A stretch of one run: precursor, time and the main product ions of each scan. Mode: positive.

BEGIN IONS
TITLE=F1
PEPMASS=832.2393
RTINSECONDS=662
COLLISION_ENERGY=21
149.045 81
158.964 94
168.175 69
172.193 58
221.085 146
239.096 161
281.052 75
299.062 203
355.070 596
377.130 64
415.035 116
690.341 57
745.482 66
832.238 999
END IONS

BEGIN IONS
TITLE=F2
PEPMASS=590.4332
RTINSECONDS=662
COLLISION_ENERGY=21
102.128 999
289.006 159
552.405 168
590.428 348
END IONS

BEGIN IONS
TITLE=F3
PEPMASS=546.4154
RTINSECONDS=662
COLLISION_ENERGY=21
58.878 860
60.973 793
64.723 897
75.466 842
81.704 842
83.262 875
87.748 952
89.205 905
144.743 997
231.036 999
END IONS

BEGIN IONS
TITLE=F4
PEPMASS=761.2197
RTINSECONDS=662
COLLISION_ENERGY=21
125.131 29
158.964 55
184.073 999
246.891 28
281.052 34
300.061 32
336.664 30
352.899 56
353.798 31
355.070 31
357.069 27
430.912 46
431.090 36
761.219 329
END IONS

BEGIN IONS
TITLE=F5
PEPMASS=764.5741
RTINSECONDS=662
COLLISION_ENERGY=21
102.128 999
764.574 354
END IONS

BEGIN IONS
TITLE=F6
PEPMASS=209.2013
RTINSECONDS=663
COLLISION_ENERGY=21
149.023 44
167.034 5
209.201 999
END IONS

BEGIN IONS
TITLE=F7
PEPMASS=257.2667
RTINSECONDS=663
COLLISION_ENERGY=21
94.930 9
195.013 24
196.006 16
257.267 999
END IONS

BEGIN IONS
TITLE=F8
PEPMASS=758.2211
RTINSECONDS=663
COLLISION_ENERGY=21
110.151 28
149.045 74
161.029 30
184.073 124
221.084 93
225.044 46
239.095 55
281.051 157
299.062 354
341.018 83
355.070 142
359.029 152
415.037 115
429.088 162
503.108 108
758.221 999
END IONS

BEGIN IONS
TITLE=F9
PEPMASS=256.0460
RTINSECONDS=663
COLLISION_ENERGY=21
88.076 76
125.107 73
194.009 696
256.046 999
END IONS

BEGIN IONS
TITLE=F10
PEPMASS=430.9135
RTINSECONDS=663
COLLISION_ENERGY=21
60.081 97
64.977 132
98.984 79
158.964 999
201.070 37
208.953 50
314.384 38
345.089 39
430.914 212
END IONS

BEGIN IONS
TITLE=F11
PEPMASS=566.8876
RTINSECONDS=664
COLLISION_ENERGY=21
69.097 273
79.021 307
145.968 348
150.944 293
158.964 999
246.284 272
281.295 317
282.278 604
282.298 357
283.283 643
299.306 376
300.309 756
310.310 522
310.330 638
311.314 741
328.340 606
430.911 390
END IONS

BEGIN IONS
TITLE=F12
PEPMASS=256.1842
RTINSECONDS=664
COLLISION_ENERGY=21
125.107 6
194.009 58
256.184 999
END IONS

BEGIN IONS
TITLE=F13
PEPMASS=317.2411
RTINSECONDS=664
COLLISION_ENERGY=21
67.034 112
102.128 999
END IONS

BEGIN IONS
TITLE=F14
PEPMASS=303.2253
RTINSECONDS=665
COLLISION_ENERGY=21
64.974 82
70.092 89
102.128 999
154.981 96
167.891 80
END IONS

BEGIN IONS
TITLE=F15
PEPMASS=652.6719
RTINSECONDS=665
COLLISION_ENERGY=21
88.112 999
90.956 71
120.116 84
565.567 158
652.671 399
END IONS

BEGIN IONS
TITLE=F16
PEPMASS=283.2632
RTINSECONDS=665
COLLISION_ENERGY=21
54.988 52
75.090 48
78.910 51
85.093 60
118.856 59
207.195 71
283.263 999
END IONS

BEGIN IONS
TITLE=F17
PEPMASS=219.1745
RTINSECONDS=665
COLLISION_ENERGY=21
76.891 17
102.110 18
133.173 19
198.860 18
219.174 999
END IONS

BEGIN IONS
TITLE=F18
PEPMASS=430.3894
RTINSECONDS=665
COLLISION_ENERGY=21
60.081 79
64.978 71
117.007 31
118.020 36
122.942 36
140.868 35
158.964 999
241.101 39
244.906 36
311.293 50
390.957 34
423.340 35
430.390 81
END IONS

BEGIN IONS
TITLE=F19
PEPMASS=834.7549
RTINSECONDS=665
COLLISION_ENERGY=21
135.927 209
172.170 918
355.071 668
356.068 489
357.068 397
434.795 251
747.489 999
834.756 871
END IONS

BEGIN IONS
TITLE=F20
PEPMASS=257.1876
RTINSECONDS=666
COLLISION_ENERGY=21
66.100 11
101.900 10
125.166 13
144.018 11
161.059 11
194.233 12
195.013 35
196.005 17
257.188 999
END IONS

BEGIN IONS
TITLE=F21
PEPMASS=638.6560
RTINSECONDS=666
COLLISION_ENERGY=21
88.915 180
102.128 999
103.131 290
120.006 171
145.187 150
566.570 213
END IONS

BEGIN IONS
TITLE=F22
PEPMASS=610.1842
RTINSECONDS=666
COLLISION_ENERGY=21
74.097 113
221.085 193
232.061 93
239.738 97
281.268 98
285.010 175
299.061 176
355.070 777
415.036 115
468.099 105
489.056 123
537.531 162
610.185 999
END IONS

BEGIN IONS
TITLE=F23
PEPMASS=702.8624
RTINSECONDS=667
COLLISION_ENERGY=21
158.964 836
184.074 999
235.213 358
239.927 418
275.940 344
450.933 354
465.950 401
473.204 369
481.227 362
559.886 420
596.606 410
END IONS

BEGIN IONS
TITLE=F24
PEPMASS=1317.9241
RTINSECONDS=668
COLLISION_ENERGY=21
175.206 967
348.134 930
438.679 999
459.403 921
624.667 976
1186.465 994
END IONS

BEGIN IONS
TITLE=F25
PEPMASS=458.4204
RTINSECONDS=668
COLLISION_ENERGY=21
53.538 576
59.145 442
62.692 486
84.188 505
88.112 999
108.793 496
154.645 580
195.143 503
END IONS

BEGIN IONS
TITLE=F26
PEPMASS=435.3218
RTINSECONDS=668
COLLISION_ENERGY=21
51.013 272
59.048 256
81.879 253
159.836 302
250.839 267
435.325 999
END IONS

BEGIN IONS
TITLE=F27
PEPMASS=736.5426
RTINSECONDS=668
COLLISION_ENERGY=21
120.886 28
121.136 31
137.837 32
142.016 28
161.863 25
282.964 27
333.388 30
447.016 31
453.683 28
484.050 37
495.264 43
551.328 108
596.923 28
607.389 128
639.293 29
663.451 187
736.542 999
END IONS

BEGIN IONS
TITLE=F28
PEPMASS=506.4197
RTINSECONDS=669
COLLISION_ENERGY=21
54.903 471
81.890 470
116.107 999
119.047 559
221.136 617
236.230 480
258.302 462
END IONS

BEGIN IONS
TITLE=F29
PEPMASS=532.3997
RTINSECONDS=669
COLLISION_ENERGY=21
69.974 226
71.070 273
135.176 269
142.123 999
153.889 291
263.150 259
283.810 264
476.399 352
END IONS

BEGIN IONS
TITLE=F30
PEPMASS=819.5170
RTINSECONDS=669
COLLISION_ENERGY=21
120.894 286
206.039 313
437.116 310
520.447 387
527.756 306
547.473 999
548.474 933
625.043 326
734.494 317
END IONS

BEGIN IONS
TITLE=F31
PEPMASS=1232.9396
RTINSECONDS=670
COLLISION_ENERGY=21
137.875 999
205.979 953
220.139 804
245.269 916
417.723 814
512.233 831
END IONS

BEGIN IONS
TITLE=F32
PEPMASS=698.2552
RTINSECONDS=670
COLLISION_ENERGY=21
76.961 234
122.916 229
221.085 486
239.095 331
266.849 239
295.104 217
299.063 228
325.783 219
369.122 315
639.905 204
698.251 999
END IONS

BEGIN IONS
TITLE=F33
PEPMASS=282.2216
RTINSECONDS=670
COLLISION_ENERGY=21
241.805 48
257.754 45
282.222 999
END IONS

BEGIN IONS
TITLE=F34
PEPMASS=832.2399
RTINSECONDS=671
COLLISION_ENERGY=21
111.903 171
133.077 159
170.154 198
187.074 166
188.981 165
221.085 334
281.052 259
299.062 298
355.071 999
356.070 499
359.029 206
360.028 163
415.034 176
416.036 168
574.495 168
634.352 199
END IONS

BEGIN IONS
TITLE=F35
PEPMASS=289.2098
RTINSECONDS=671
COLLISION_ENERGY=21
88.112 999
90.062 143
90.977 141
110.138 159
153.970 137
158.963 164
203.086 653
END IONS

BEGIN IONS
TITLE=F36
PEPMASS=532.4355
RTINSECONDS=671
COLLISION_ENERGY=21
84.041 293
113.944 263
122.134 303
142.123 999
216.888 318
352.071 285
366.835 358
END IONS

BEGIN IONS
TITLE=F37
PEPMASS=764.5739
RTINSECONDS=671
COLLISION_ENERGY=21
102.128 999
764.574 396
END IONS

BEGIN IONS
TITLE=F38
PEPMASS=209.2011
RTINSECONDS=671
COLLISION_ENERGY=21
149.023 49
167.034 8
209.201 999
END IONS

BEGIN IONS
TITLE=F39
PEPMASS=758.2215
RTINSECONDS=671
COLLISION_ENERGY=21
102.128 29
149.045 82
184.074 143
203.085 148
221.085 78
225.043 69
239.095 50
281.050 165
299.062 285
341.019 85
344.979 29
355.070 111
359.030 134
415.036 207
429.088 125
503.107 100
566.827 32
758.222 999
END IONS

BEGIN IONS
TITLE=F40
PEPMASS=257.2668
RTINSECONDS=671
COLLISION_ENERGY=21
61.085 7
195.012 12
196.006 13
229.961 8
257.267 999
END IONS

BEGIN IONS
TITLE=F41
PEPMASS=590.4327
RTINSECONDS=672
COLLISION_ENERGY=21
64.892 168
97.056 126
101.981 137
102.128 999
102.132 147
203.048 144
442.729 153
484.270 152
590.432 301
END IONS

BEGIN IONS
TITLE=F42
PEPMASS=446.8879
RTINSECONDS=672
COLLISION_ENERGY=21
57.058 386
89.121 383
92.009 463
131.070 476
149.023 833
155.043 413
162.895 450
174.938 999
197.915 395
220.969 460
259.025 551
282.305 478
335.079 378
335.337 384
END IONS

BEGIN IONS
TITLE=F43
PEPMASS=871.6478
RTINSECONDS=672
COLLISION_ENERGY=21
103.883 109
128.112 120
177.089 104
209.201 999
245.183 106
352.778 105
426.865 100
538.493 122
655.974 114
691.094 105
END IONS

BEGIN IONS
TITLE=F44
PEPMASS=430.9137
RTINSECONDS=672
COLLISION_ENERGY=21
52.943 31
60.081 91
64.977 127
75.106 33
98.984 76
158.964 999
208.954 39
258.820 31
300.822 29
304.907 33
361.026 32
416.803 35
430.916 160
END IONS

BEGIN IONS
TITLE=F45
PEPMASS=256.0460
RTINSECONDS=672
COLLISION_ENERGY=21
194.009 594
256.046 999
END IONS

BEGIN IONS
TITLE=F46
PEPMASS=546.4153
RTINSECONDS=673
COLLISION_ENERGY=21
154.099 200
156.139 400
162.807 182
203.085 999
226.737 184
249.134 222
414.693 208
END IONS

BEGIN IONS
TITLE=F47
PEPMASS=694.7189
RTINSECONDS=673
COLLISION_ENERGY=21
102.128 999
166.930 133
252.069 191
301.283 147
321.066 169
426.065 189
481.860 147
593.594 214
684.014 157
END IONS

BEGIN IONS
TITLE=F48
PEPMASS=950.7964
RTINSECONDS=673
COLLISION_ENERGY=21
102.128 77
120.905 53
161.089 53
167.982 53
213.057 55
352.676 71
589.902 54
828.163 58
876.056 56
880.318 65
921.991 60
950.797 999
END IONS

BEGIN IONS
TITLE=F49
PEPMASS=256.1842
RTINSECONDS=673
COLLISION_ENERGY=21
88.076 6
125.107 8
157.079 6
194.009 54
256.184 999
END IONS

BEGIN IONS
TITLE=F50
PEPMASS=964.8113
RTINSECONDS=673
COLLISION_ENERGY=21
102.128 999
964.810 274
END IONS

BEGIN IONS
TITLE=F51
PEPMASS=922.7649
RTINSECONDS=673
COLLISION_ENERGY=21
102.101 12
197.081 31
303.036 10
338.186 12
466.775 12
492.176 12
624.989 14
922.765 999
END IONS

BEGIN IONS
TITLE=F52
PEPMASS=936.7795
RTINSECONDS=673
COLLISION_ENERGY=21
123.078 26
179.789 27
201.114 22
432.702 25
474.323 28
936.780 999
END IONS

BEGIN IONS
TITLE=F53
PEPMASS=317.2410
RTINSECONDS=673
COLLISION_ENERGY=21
55.931 84
91.973 84
96.057 93
102.128 999
117.887 83
280.236 83
END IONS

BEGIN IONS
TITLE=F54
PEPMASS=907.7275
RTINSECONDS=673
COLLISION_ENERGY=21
246.909 39
355.070 55
359.028 41
429.086 32
656.165 35
736.819 34
825.340 32
907.728 999
END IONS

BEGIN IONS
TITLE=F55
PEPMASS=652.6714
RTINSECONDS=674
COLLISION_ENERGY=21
69.916 67
88.112 999
91.031 59
91.960 56
192.128 61
215.150 63
251.219 62
324.809 71
371.891 62
373.860 71
452.118 80
565.566 134
652.670 273
END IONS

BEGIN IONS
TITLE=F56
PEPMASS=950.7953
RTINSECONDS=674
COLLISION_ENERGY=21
102.128 999
125.831 476
184.073 771
444.883 576
633.455 495
754.168 518
896.271 553
896.847 553
END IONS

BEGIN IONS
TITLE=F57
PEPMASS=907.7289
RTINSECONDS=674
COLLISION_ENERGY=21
216.981 757
355.071 999
360.028 748
588.391 695
END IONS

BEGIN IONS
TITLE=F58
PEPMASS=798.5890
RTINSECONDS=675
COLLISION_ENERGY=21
114.058 848
183.856 970
412.748 848
496.687 999
511.888 877
625.037 977
END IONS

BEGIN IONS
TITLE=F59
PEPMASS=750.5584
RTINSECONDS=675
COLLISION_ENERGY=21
88.112 999
750.558 610
END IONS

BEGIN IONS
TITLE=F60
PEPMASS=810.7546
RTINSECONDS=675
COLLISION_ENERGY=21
106.996 67
184.073 135
322.278 65
451.765 88
524.710 70
543.724 68
544.784 71
810.755 999
END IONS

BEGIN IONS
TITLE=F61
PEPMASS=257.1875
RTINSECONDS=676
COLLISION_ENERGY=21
195.013 24
257.188 999
END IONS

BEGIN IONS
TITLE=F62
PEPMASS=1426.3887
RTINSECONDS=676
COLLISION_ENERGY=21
149.045 438
221.084 999
222.085 240
225.043 472
239.095 394
281.050 471
299.062 536
300.063 199
341.018 264
355.070 906
356.070 420
357.068 335
359.028 394
360.028 200
415.037 224
429.088 359
430.089 245
1426.385 240
END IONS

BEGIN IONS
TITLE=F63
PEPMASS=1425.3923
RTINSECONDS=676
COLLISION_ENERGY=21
149.045 82
221.084 170
225.043 117
239.095 91
281.051 105
285.009 32
295.103 30
299.061 139
300.062 38
341.019 83
355.070 265
356.071 70
359.028 110
415.037 40
429.088 90
430.088 41
503.107 32
1425.392 999
END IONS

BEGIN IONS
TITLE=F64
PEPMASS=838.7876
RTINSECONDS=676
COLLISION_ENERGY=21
88.112 999
158.964 431
184.074 176
191.886 168
430.912 206
747.313 145
748.295 148
838.784 760
END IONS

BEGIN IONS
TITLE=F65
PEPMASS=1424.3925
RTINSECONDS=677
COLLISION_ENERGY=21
149.045 91
221.084 198
225.043 117
239.095 125
281.051 121
285.009 42
295.103 42
299.062 159
341.018 75
344.975 26
355.070 278
359.029 139
400.985 31
415.038 63
429.088 148
503.107 50
1407.370 26
1424.391 999
END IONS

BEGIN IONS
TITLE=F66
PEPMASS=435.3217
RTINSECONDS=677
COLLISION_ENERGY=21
98.984 207
123.120 236
191.169 190
377.310 179
435.327 999
END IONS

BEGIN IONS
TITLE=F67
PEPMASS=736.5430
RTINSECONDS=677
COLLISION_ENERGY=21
172.169 26
240.278 27
294.228 28
486.858 27
495.266 38
551.329 75
598.046 25
607.392 138
663.454 155
674.822 29
736.543 999
END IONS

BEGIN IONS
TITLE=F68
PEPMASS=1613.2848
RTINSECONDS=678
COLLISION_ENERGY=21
163.616 972
211.286 847
265.495 752
295.478 999
493.405 759
1458.698 974
1501.720 900
END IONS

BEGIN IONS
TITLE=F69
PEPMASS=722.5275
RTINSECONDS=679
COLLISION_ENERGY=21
138.013 20
172.059 19
483.673 22
495.265 104
508.061 20
551.327 175
607.389 283
663.453 291
722.526 999
END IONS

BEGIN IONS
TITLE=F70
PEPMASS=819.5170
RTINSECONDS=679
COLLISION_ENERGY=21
105.091 304
152.170 286
183.842 301
440.185 313
549.490 999
550.489 486
620.036 384
END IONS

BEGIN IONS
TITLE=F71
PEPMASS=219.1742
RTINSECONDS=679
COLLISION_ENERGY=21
48.948 18
92.111 17
162.903 17
177.091 22
219.174 999
END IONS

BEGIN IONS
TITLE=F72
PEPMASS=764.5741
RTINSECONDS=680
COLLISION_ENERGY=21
102.128 999
764.574 367
END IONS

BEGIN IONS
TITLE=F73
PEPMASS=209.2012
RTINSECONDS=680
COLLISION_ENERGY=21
149.023 43
167.034 7
209.201 999
END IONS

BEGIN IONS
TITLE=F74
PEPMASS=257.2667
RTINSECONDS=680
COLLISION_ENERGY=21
83.091 8
195.012 22
196.005 11
237.300 8
257.267 999
END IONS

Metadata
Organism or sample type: Homo sapiens; human cytomegalovirus
Mass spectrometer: Thermo Orbitrap Exploris 240
Material: cultured primary fibroblast cells
Treatment: HCMV infection with vehicle (water)
Strain: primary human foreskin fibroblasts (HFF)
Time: 72 hours post infection
Method: positive mode, reversed phase C18
This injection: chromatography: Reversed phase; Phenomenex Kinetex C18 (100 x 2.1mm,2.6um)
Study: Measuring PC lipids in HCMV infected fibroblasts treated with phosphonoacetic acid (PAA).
